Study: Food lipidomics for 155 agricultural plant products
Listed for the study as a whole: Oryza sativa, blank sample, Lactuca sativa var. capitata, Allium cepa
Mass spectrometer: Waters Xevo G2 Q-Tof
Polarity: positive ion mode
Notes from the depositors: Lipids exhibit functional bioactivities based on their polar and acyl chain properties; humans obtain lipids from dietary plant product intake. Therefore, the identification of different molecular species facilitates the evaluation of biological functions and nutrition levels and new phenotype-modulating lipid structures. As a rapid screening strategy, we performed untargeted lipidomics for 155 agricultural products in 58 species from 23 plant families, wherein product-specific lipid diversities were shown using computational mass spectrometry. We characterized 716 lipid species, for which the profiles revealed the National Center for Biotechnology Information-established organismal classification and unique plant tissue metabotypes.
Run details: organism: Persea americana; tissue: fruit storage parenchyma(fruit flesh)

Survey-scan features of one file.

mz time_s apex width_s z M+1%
726.510 226 4.4e2 19 - -
724.571 227 2.9e3 15 1 49
319.263 227 9.9e2 33 - -
678.531 227 3.9e2 7 - -
704.535 229 1.3e3 10 - -
740.557 229 1.1e3 10 - -
614.472 229 1.0e3 9 - -
297.202 229 7.7e2 12 - -
631.488 229 6.1e2 10 - -
710.556 229 5.5e2 8 - -
751.498 229 5.2e2 12 - -
697.540 231 2.5e3 8 - -
717.556 231 1.7e3 13 - -
807.578 231 1.5e3 12 - -
648.507 231 7.4e2 13 - -
139.042 231 4.3e2 34 - -
689.489 233 2.7e3 7 - -
808.580 233 1.4e3 17 - -
719.535 233 1.1e3 18 - -
448.346 233 9.4e2 9 - -
727.588 233 8.1e2 24 - -
718.532 233 7.1e2 11 - -
659.499 233 6.3e2 11 - -
760.538 235 2.0e3 13 - -
706.562 235 1.6e3 21 1 60
323.291 235 1.1e3 29 - -
114.092 235 1.1e3 39 - -
171.150 235 6.9e2 11 - -
696.521 235 6.7e2 23 - -
311.258 235 5.1e2 11 - -
626.527 237 3.4e3 13 - -
753.605 237 1.8e3 11 1 43
686.540 237 1.4e3 11 - -
754.597 237 7.4e2 13 - -
672.509 237 4.8e2 20 - -
726.588 238 1.6e3 11 - -
699.558 238 1.6e3 11 - -
809.585 238 1.2e3 15 - -
628.540 238 8.6e2 19 - -
323.298 238 7.6e2 13 - -
787.551 238 7.5e2 13 - -
593.503 238 6.0e2 7 - -
692.529 238 4.2e2 9 - -
653.550 240 2.0e3 6 - -
816.610 240 1.9e3 9 - -
228.195 240 1.5e3 32 - -
788.562 240 1.3e3 6 - -
392.287 240 1.3e3 21 - -
629.557 240 8.0e2 12 - -
718.513 240 5.7e2 15 - -
774.583 243 1.4e3 17 - -
593.415 243 1.1e3 14 - -
722.558 243 1.1e3 6 - -
772.572 243 1.1e3 10 - -
792.597 245 3.2e3 16 1 63
644.537 245 3.0e3 10 - -
693.567 245 1.5e3 15 - -
646.533 245 1.3e3 8 - -
684.553 245 8.9e2 12 - -
392.274 245 8.7e2 19 - -
695.567 245 7.0e2 14 - -
681.553 245 4.2e2 25 - -
371.319 245 3.7e2 11 - -
671.560 247 2.0e3 8 - -
600.515 247 1.5e3 10 - -
670.565 249 3.4e3 12 - -
317.174 249 3.3e3 8 - -
762.547 249 1.8e3 23 - -
763.574 249 9.4e2 10 - -
689.523 249 8.0e2 18 - -
675.560 249 6.7e2 22 - -
171.135 249 3.9e2 18 - -
736.593 251 1.6e3 10 - -
460.417 251 8.3e2 8 - -
721.566 251 5.7e2 12 - -
591.488 251 5.5e2 10 - -
702.509 251 3.6e2 18 - -
710.562 253 1.2e3 12 - -
747.584 253 1.0e3 10 - -
687.535 253 5.5e2 19 - -
111.092 253 3.2e2 21 - -
746.563 254 3.9e3 18 - -
776.595 254 2.0e3 14 - -
103.113 254 5.6e2 25 - -
695.538 256 2.5e3 8 - -
710.593 258 1.9e3 8 - -
188.955 258 1.7e3 14 - -
752.619 258 1.2e3 10 - -
416.370 258 4.2e2 12 - -
735.579 260 3.0e3 12 - -
693.583 260 1.3e3 12 - -
731.562 260 1.3e3 12 - -
689.502 260 1.1e3 16 - -
715.528 262 3.2e3 18 - -
319.262 262 2.8e3 10 - -
692.530 262 2.6e3 16 - -
736.608 262 2.2e3 8 1 38
648.552 262 1.8e3 12 - -
704.532 262 1.5e3 10 - -
600.502 262 1.5e3 8 1 58
